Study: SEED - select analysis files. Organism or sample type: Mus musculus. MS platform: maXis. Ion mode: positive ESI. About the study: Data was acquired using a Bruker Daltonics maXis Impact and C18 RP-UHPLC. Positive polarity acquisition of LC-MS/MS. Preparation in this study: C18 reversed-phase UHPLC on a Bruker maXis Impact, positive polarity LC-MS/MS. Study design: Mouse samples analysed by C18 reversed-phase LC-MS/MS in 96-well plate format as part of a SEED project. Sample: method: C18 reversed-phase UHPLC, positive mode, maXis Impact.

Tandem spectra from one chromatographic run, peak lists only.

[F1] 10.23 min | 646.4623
{"MZ": [87.045,117.096,158.969,216.931,226.955,291.220,313.208,322.211,371.254,380.250,389.259,409.278,409.781,438.798,447.299,467.317,467.817,505.359,563.393,611.391,621.425,632.103], "h": [68,51,64,43,100,34,31,32,35,35,43,84,36,50,91,41,63,39,34,47,75,40]}

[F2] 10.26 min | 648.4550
{"MZ": [87.047,117.094,175.136,186.127,226.954,233.179,371.250,380.252,380.757,389.258,409.276,438.299,438.807,447.304,467.319,496.340,505.347,563.385,621.428,646.441,646.934,648.456], "h": [7,3,3,3,4,2,2,3,3,4,5,4,2,4,4,4,4,3,4,8,4,100]}

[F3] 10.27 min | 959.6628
{"MZ": [87.046,95.086,115.076,145.090,157.126,158.968,200.126,203.132,226.955,229.148,233.178,261.172,309.288,310.291,935.328,957.702,959.663], "h": [16,4,4,4,7,6,5,13,8,7,5,4,23,5,4,7,100]}

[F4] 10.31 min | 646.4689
{"MZ": [87.046,117.093,157.108,175.138,186.129,313.202,331.215,351.232,380.253,389.259,409.274,409.778,438.291,438.800,447.301,467.318,467.818,496.344,505.342,525.358,563.387,621.433], "h": [29,28,28,37,24,32,30,37,26,50,36,25,37,43,100,25,33,37,45,27,51,43]}

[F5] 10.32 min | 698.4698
{"MZ": [90.979,158.968,226.956,698.469], "h": [7,23,100,75]}

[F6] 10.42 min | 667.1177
{"MZ": [87.047,90.976,117.091,158.967,200.126,203.134,226.954,362.931,591.397,648.121,648.453,648.794,664.484,667.120], "h": [12,5,8,19,7,6,48,5,4,25,16,17,5,100]}

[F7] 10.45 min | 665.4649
{"MZ": [87.046,90.979,117.094,136.066,145.088,158.968,175.136,200.124,203.131,216.924,226.957,311.301,341.197,475.294,648.120,648.462,652.116,662.474,662.922,663.401,663.460], "h": [32,35,12,8,7,50,7,9,16,7,100,7,6,7,8,8,8,8,12,7,16]}

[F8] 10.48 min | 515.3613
{"MZ": [90.979,107.970,158.967,175.038,176.064,184.893,226.958,469.322,515.363], "h": [15,7,33,10,5,10,17,11,100]}

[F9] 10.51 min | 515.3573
{"MZ": [90.977,107.969,158.967,175.037,226.957,243.947,469.311,515.362], "h": [11,7,17,21,16,5,6,100]}

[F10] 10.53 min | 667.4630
{"MZ": [87.046,90.978,117.092,157.106,158.967,226.954,227.956,313.206,380.251,389.260,409.274,409.775,429.291,438.292,447.301,467.322,467.822,505.346,525.364,621.427,648.447,667.464], "h": [10,6,4,2,10,17,2,2,3,6,3,3,2,3,2,3,3,3,3,7,3,100]}

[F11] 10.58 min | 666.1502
{"MZ": [90.978,117.094,157.105,158.967,186.129,226.956,351.234,371.247,380.250,389.261,409.273,438.297,447.298,467.319,495.269,496.335,505.341,525.358,551.341,563.385,607.399,621.430], "h": [24,40,31,50,25,100,30,29,45,51,27,30,68,30,34,33,46,31,26,32,26,52]}

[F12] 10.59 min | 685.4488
{"MZ": [87.046,158.966,216.929,226.956,667.465,667.803,668.152,682.142,682.482,683.454,685.449], "h": [4,8,9,9,17,13,4,4,6,9,100]}

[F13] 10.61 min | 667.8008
{"MZ": [99.081,117.094,157.108,158.968,175.138,186.128,226.957,351.232,380.256,389.256,409.276,438.297,447.303,467.316,496.338,505.342,525.359,563.382,564.388,621.431,622.428,667.802], "h": [2,3,2,4,2,2,9,3,3,4,5,5,6,4,2,3,2,3,2,3,2,100]}

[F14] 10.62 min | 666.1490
{"MZ": [90.979,158.967,175.137,186.127,226.956,342.227,351.233,371.252,380.253,389.259,409.278,438.296,438.798,447.298,448.301,467.315,467.817,496.341,505.339,525.361,563.385,621.429], "h": [27,40,22,19,100,17,18,17,32,28,39,24,18,55,18,42,18,30,48,25,31,29]}

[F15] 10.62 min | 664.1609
{"MZ": [87.046,117.092,157.106,158.966,226.956,313.204,331.217,351.231,371.245,380.251,389.261,409.273,429.287,438.293,447.300,467.317,467.818,496.335,505.343,563.389,564.390,621.433], "h": [35,55,28,36,100,23,32,29,29,56,63,53,29,29,62,48,28,37,54,65,25,59]}

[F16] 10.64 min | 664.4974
{"MZ": [117.094,158.968,175.136,226.955,255.159,351.230,371.247,380.250,380.754,389.260,409.273,409.779,438.297,438.796,447.299,467.320,496.334,505.343,525.363,563.386,583.401,621.425], "h": [51,56,45,100,19,22,21,27,27,54,44,19,48,27,35,49,24,61,23,44,19,48]}

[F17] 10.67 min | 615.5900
{"MZ": [80.947,87.043,90.977,158.967,216.925,226.956,243.946,573.372,612.401,612.902,613.087,613.414,615.589], "h": [2,2,2,7,2,7,3,2,6,3,6,4,100]}

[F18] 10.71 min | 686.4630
{"MZ": [87.046,158.967,200.127,203.130,216.930,226.956,261.173,399.236,472.322,626.418,667.467,667.800,668.132,668.464,670.786,671.126,671.465,683.455,684.465,686.465], "h": [11,4,4,3,2,5,4,2,2,2,19,26,14,5,3,4,3,6,4,100]}

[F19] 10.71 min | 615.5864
{"MZ": [158.966,226.959,559.522,611.895,612.396,612.746,612.908,613.085,613.411,615.589], "h": [9,4,3,2,7,6,2,5,6,100]}

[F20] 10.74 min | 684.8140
{"MZ": [87.046,101.099,115.081,158.962,175.139,186.132,200.126,203.131,216.926,226.954,229.147,233.183,341.200,417.251,591.375,621.443,667.465,667.792,668.133,670.791,671.123,671.456], "h": [100,15,15,16,20,17,26,23,22,51,17,16,16,29,15,16,27,28,17,25,32,21]}

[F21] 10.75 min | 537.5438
{"MZ": [281.300,282.284,283.287,299.311,300.315], "h": [15,100,16,17,5]}

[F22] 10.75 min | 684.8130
{"MZ": [87.045,157.108,158.968,200.124,203.134,216.937,226.954,229.149,233.176,243.946,261.171,389.257,394.751,438.796,447.297,533.337,667.469,667.798,670.785,671.129,682.457], "h": [100,18,36,33,23,19,36,24,24,31,18,20,18,18,23,18,33,23,27,26,19]}

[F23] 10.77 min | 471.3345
{"MZ": [132.991,135.008,471.336], "h": [5,8,100]}

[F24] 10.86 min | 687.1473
{"MZ": [87.045,117.091,175.137,186.128,226.955,313.202,389.255,409.271,438.291,447.294,448.297,467.316,467.815,505.340,525.357,563.383,583.398,621.431,667.460,679.471,685.449,687.147], "h": [5,4,4,3,4,4,4,5,4,3,3,3,4,5,3,5,3,3,3,5,3,100]}

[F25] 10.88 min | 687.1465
{"MZ": [117.092,157.107,186.128,226.956,380.250,409.270,409.778,438.299,438.799,447.299,467.314,467.819,496.337,505.337,525.857,554.378,563.388,621.426,679.468,680.476,684.456,687.148], "h": [4,2,2,5,3,4,3,6,3,6,4,2,5,4,2,2,3,4,4,3,3,100]}

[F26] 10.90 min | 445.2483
{"MZ": [90.976,158.967,175.040,176.068,399.242,400.248,443.304,443.341,445.247], "h": [11,14,8,6,22,11,19,17,100]}

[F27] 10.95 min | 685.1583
{"MZ": [117.092,175.136,186.127,233.178,351.230,371.249,380.249,389.258,409.274,409.776,438.292,447.299,448.296,467.316,467.814,496.337,496.838,505.340,554.376,563.384,621.422,679.472], "h": [64,38,46,43,47,42,47,65,65,39,100,71,43,55,49,43,45,85,47,70,54,74]}

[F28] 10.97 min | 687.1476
{"MZ": [117.093,157.110,175.135,380.253,389.259,409.272,409.775,438.294,438.798,447.299,467.316,467.816,496.337,496.843,505.339,525.359,554.369,563.384,621.428,679.466,680.470,687.146], "h": [4,2,3,5,3,5,2,7,4,6,4,3,5,2,4,3,2,3,4,5,2,100]}

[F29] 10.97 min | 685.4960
{"MZ": [117.092,175.137,186.128,226.955,233.176,331.216,351.230,371.246,380.252,389.252,409.275,409.779,438.293,438.796,447.299,467.315,496.339,505.337,525.359,563.383,622.429,679.469], "h": [41,44,44,38,35,36,45,36,65,50,72,41,70,54,65,65,46,95,43,53,41,100]}

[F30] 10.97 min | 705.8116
{"MZ": [87.045,90.977,158.966,203.134,226.955,227.952,261.171,294.938,362.931,430.916,686.812,687.142,687.485,687.757,687.817,688.153,690.486,705.810], "h": [15,8,17,3,71,3,2,4,8,4,29,23,12,2,7,2,4,100]}

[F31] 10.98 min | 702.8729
{"MZ": [87.045,90.978,117.095,158.968,200.126,203.132,226.955,227.958,230.988,362.932,430.923,669.438,690.475,699.462,699.965,700.459,700.973], "h": [18,7,3,21,4,4,100,4,3,11,6,6,5,10,9,8,4]}

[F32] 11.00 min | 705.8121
{"MZ": [87.044,90.979,158.968,200.126,203.133,226.955,227.957,255.165,294.944,362.931,417.253,533.334,591.377,669.438,686.117,686.817,687.149,687.481,687.819,688.153,690.477,705.812], "h": [16,4,13,6,6,65,3,2,4,12,4,3,3,4,3,19,29,22,7,4,6,100]}

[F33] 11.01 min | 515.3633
{"MZ": [90.979,158.967,175.038,175.960,176.067,226.958,469.319,513.347,515.361], "h": [7,16,9,5,6,13,5,5,100]}

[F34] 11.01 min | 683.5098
{"MZ": [117.092,157.122,175.135,186.126,226.955,233.177,351.230,380.252,389.259,409.274,409.774,438.294,447.298,467.318,496.339,496.842,505.341,525.360,563.383,621.433,679.472,680.472], "h": [62,34,44,31,44,34,31,46,63,54,44,75,96,100,67,37,62,51,76,42,73,37]}

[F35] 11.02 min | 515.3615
{"MZ": [90.977,107.969,158.961,226.954,469.317,513.414,515.360], "h": [5,5,6,10,6,6,100]}

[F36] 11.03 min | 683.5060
{"MZ": [117.092,175.138,186.126,226.955,313.205,351.231,380.253,389.258,409.267,438.296,438.797,447.296,467.313,467.813,496.341,496.838,505.341,525.358,554.885,621.427,679.467,680.470], "h": [60,35,44,53,52,49,85,44,56,67,61,100,92,40,78,35,64,52,35,82,98,41]}

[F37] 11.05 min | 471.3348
{"MZ": [135.004,468.545,471.336], "h": [14,9,100]}

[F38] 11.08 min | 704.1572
{"MZ": [87.045,90.979,117.093,158.967,226.955,261.170,294.945,362.930,417.245,430.913,686.810,687.142,690.146,690.472,690.815], "h": [16,8,4,24,100,3,4,11,3,7,6,5,5,4,3]}

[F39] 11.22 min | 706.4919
{"MZ": [90.978,117.093,158.967,186.127,226.954,313.202,389.259,409.272,438.293,447.298,467.309,467.819,496.338,496.841,505.339,621.426,669.430,679.461,687.154,704.478,704.974,706.494], "h": [3,4,10,3,22,2,3,7,4,4,4,4,3,4,3,3,3,3,3,8,5,100]}

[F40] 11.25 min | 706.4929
{"MZ": [117.096,157.105,158.966,186.125,226.953,380.251,389.258,409.271,438.294,447.296,467.319,467.817,496.835,505.338,525.350,554.381,563.381,621.422,679.469,704.479,704.978,706.493], "h": [2,4,7,3,20,3,5,3,5,4,4,4,3,4,3,3,4,3,4,8,4,100]}

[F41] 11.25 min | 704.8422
{"MZ": [90.980,117.092,157.121,158.966,175.134,226.955,294.942,351.228,362.930,371.247,380.247,389.256,409.272,430.917,438.294,438.795,447.293,467.315,467.813,496.329,621.427,679.465], "h": [11,7,5,19,7,100,6,6,8,5,7,11,12,6,12,5,11,11,6,6,6,10]}

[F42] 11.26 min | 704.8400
{"MZ": [90.978,117.092,158.967,226.954,362.930,380.250,389.255,409.269,409.777,430.916,438.291,438.799,447.301,467.312,496.334,496.836,505.342,554.372,563.382,583.396,621.418,679.463], "h": [10,10,25,100,14,7,6,11,6,6,9,7,10,9,6,8,11,6,10,6,8,9]}

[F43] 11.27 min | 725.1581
{"MZ": [87.045,117.090,175.135,200.123,203.130,226.956,258.166,261.173,341.198,394.244,424.765,533.333,705.471,706.157,706.490,706.825,709.478,709.817,725.154], "h": [24,5,3,7,12,6,5,6,5,4,3,4,4,26,33,19,6,5,100]}

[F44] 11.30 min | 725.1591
{"MZ": [87.045,200.122,203.130,226.953,261.171,287.189,394.246,423.267,481.310,705.487,705.819,706.159,706.496,706.827,707.154,707.473,708.465,709.486,709.827,710.151,725.156], "h": [12,4,4,8,3,2,3,3,2,3,3,19,16,11,6,2,3,6,3,2,100]}

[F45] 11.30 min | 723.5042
{"MZ": [87.045,158.966,200.125,203.130,226.954,243.946,261.170,417.250,475.281,591.380,705.471,706.150,706.490,706.814,709.481,709.819,710.161,710.483,720.138,720.469,720.818,721.500], "h": [100,37,44,43,49,22,20,21,21,21,29,75,66,23,24,31,21,21,32,26,26,33]}

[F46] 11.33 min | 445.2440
{"MZ": [90.977,107.969,158.967,175.036,176.073,199.077,341.198,399.241,443.302,443.342,445.244], "h": [17,8,18,9,7,6,10,28,11,12,100]}

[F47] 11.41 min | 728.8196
{"MZ": [87.045,158.965,226.955,706.156,706.494,706.828,707.165,707.493,709.828,710.159,724.822,725.157,725.405,725.493,725.828,726.156,726.503,726.837], "h": [3,3,4,41,55,38,18,8,3,7,10,100,5,90,68,24,8,4]}

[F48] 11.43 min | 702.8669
{"MZ": [90.978,117.092,158.966,175.134,186.128,226.954,362.928,380.249,389.254,409.271,409.773,438.288,447.294,467.312,496.333,505.338,525.353,525.861,554.376,621.417,679.466,699.460], "h": [10,10,16,10,12,100,14,17,14,17,12,16,12,20,15,10,11,9,11,9,13,18]}

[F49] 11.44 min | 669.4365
{"MZ": [87.043,90.978,158.967,226.954,646.936,666.774,667.115,667.441,667.779,669.437], "h": [9,10,23,63,7,7,18,10,7,100]}

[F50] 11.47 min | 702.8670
{"MZ": [90.977,117.094,158.967,175.135,226.955,227.958,351.227,362.931,380.255,389.250,409.271,438.294,447.295,467.313,496.339,505.340,563.382,621.422,669.440,679.472,699.458,699.965], "h": [8,8,24,8,100,8,9,13,14,12,22,16,15,11,10,11,9,8,8,16,12,8]}

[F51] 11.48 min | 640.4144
{"MZ": [87.047,89.060,158.966,162.999,226.955,230.987,640.413], "h": [9,6,8,8,12,8,100]}

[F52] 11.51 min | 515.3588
{"MZ": [90.977,158.969,175.038,176.069,226.953,256.267,513.344,513.424,515.359], "h": [8,14,10,10,17,6,7,7,100]}

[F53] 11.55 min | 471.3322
{"MZ": [135.005,469.391,471.330], "h": [8,5,100]}

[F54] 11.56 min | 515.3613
{"MZ": [90.978,107.970,158.966,162.999,175.036,176.065,226.957,513.355,515.359], "h": [10,5,14,4,6,6,7,4,100]}

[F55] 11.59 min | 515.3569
{"MZ": [90.978,107.965,158.967,175.036,226.954,469.324,515.359], "h": [15,6,16,12,18,7,100]}

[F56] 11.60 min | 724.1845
{"MZ": [87.044,90.977,117.092,157.106,158.968,175.135,203.133,226.957,389.258,409.272,438.295,438.802,447.292,467.313,496.348,505.345,563.377,661.458,705.811,706.154,706.482,706.829], "h": [59,53,93,38,37,31,29,68,46,60,72,40,55,60,41,29,31,29,30,100,97,76]}

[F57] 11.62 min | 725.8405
{"MZ": [99.080,117.092,186.127,203.128,226.953,313.197,389.255,409.273,409.772,438.294,447.299,467.309,496.339,505.339,525.359,554.389,621.417,679.467,706.153,706.488,706.823,725.839], "h": [3,3,6,3,3,3,4,3,4,7,4,6,6,4,4,4,3,4,5,6,4,100]}

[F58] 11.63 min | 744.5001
{"MZ": [87.045,99.080,200.126,203.130,226.953,229.146,261.172,341.194,394.252,417.249,475.288,533.338,568.378,724.828,725.149,725.510,725.838,726.171,729.168,741.507,742.515,744.500], "h": [11,3,4,8,9,9,5,3,4,3,4,4,3,4,6,21,25,12,6,4,4,100]}

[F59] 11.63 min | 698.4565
{"MZ": [158.966,226.954,362.929,698.453], "h": [19,100,16,78]}

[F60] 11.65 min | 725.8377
{"MZ": [87.046,117.090,175.135,215.148,226.954,233.175,351.229,380.249,389.255,409.271,438.292,447.300,467.820,496.333,505.344,525.359,563.379,679.466,706.162,706.481,706.820,725.840], "h": [5,3,3,2,2,3,3,5,4,4,5,4,4,4,3,6,4,3,3,3,3,100]}
